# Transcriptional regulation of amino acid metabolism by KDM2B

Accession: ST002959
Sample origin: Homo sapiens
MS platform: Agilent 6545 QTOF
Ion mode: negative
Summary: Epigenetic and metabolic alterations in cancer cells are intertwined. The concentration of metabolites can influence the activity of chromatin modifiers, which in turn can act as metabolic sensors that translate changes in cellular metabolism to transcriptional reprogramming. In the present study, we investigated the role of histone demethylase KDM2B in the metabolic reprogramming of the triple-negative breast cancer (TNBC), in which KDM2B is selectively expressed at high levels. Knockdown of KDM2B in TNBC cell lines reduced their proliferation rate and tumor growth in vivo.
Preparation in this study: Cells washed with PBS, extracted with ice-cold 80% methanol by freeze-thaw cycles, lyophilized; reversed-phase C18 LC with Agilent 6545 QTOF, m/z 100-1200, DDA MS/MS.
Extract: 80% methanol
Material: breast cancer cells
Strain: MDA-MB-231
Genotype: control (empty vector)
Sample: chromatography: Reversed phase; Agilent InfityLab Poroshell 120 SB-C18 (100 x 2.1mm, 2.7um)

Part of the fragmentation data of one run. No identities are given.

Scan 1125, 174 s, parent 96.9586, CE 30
78.9574 100
79.9556 3
96.9583 76

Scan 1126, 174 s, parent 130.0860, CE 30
51.2241 33
57.5511 32
64.7015 35
80.2392 35
87.1910 36
97.9981 31
112.0441 35
130.0856 100

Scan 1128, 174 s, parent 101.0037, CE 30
51.0185 7
57.0333 6
101.0035 100

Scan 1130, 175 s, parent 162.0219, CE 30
58.9931 13
60.9775 7
72.9916 13
84.0437 40
86.0085 27
87.0052 28
99.0443 10
101.0035 100
103.0196 8
116.9981 13
117.9984 22
118.9955 32
157.0712 7
157.8621 10
162.0192 17

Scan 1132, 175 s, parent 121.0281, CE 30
50.0398 5
57.0406 5
58.9931 5
76.1113 4
121.0281 100

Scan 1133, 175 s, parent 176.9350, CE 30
75.0074 1
78.9574 75
92.0903 2
100.0069 15
101.0036 100
113.0008 3
131.0137 5
132.0338 2
133.0295 15
134.0261 2
141.8673 4
146.0259 42
147.0302 3
148.1903 2
158.9248 29
174.0069 3
175.0039 16
176.9346 37

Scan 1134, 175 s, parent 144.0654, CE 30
57.9261 34
86.0274 45
87.0244 100
101.0036 57

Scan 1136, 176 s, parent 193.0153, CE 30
61.0087 3
89.0036 5
96.9683 2
116.9993 2
130.9911 6
146.0242 1
158.8449 2
160.8403 100
191.0015 1
193.0153 2

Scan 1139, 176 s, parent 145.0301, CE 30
87.0244 23
101.0036 29
134.0275 8
145.0300 100

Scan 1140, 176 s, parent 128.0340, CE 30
62.4573 28
63.1746 32
70.6921 91
77.1490 32
78.6171 32
128.0344 100

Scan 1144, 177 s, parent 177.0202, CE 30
72.9544 1
78.9574 86
92.9947 2
100.0077 10
101.0036 100
113.0008 2
117.0342 1
131.0140 7
132.0338 2
133.0295 14
134.0246 2
141.8673 4
146.0258 31
147.0285 3
158.9247 34
159.8792 1
174.0091 3
175.0037 18

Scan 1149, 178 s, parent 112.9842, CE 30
67.0340 2
68.9942 100
71.8702 3
80.2078 2
97.4054 2
99.7663 2
107.7783 2
112.9837 5

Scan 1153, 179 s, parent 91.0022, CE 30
60.8657 51
71.3518 100
79.1113 59
82.9354 50

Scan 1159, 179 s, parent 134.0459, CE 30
50.5435 6
52.7626 6
71.5374 11
92.0242 10
102.7790 7
107.0350 17
108.4436 6
134.0466 100

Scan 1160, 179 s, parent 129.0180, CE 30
70.8276 86
73.6376 36
83.9950 35
85.0281 100
85.6638 34
94.0031 37
107.5652 38

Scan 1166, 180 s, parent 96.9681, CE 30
71.9692 1
78.9574 100
79.9554 4

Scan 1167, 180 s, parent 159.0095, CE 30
95.9841 1
97.0281 1
100.0071 7
101.0036 23
115.0190 2
130.9825 5
159.0103 100

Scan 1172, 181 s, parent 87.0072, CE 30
59.2735 23
71.4256 44
75.0074 22
87.0075 100

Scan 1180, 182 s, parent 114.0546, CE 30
68.9944 100
71.6822 26
75.0691 10
97.5122 11

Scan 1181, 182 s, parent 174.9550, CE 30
72.9918 21
75.0074 13
86.0236 4
87.0244 4
100.0078 39
101.0037 84
101.8640 3
115.0202 3
117.0354 8
118.9648 5
131.0151 13
145.0287 27
146.0258 49
146.9594 100

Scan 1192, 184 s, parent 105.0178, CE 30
59.0125 22
71.9894 9
72.9916 74
75.0074 12
105.0179 100

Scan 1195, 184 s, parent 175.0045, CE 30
72.9918 23
75.0074 13
88.0388 7
97.1170 3
100.0078 45
101.0036 85
117.0354 9
118.9648 7
128.0344 3
131.0137 9
145.0285 29
146.0259 61
146.9593 100
169.0658 4

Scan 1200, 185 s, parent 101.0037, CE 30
50.0781 8
72.3231 9
101.0035 100

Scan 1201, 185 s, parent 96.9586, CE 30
78.9574 100
79.9557 5
96.9584 89

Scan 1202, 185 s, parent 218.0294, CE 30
101.0036 8
134.0747 4
139.0538 6
140.0512 86
147.0489 5
172.0403 4
199.0223 6
200.0193 100
218.0310 18

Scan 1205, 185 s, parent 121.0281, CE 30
51.2401 4
64.6818 5
69.7949 34
70.5216 5
78.7973 4
121.0280 100

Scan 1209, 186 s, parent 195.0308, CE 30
61.0087 3
71.0123 5
75.0074 2
89.0037 7
96.9683 3
106.9961 2
114.0553 80
115.0578 8
116.0591 9
116.9981 3
130.9910 8
146.0259 2
158.0448 3
158.8449 2
160.8404 100
190.9990 3
193.0153 4
195.0327 3

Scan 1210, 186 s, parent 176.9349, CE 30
72.9916 1
78.9574 71
92.9947 3
100.0069 14
101.0037 100
102.0075 2
113.0008 2
130.0181 2
131.0141 7
132.0338 2
133.0297 10
141.8673 1
146.0259 39
147.0285 2
158.9248 25
174.0069 3
175.0040 16
176.9346 35

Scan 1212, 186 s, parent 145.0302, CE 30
87.0244 29
88.8785 11
101.0036 23
105.8661 9
124.8335 11
145.0303 100

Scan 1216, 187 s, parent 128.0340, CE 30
58.4167 24
65.3455 28
72.7827 33
93.3735 26
105.8785 25
128.0344 100
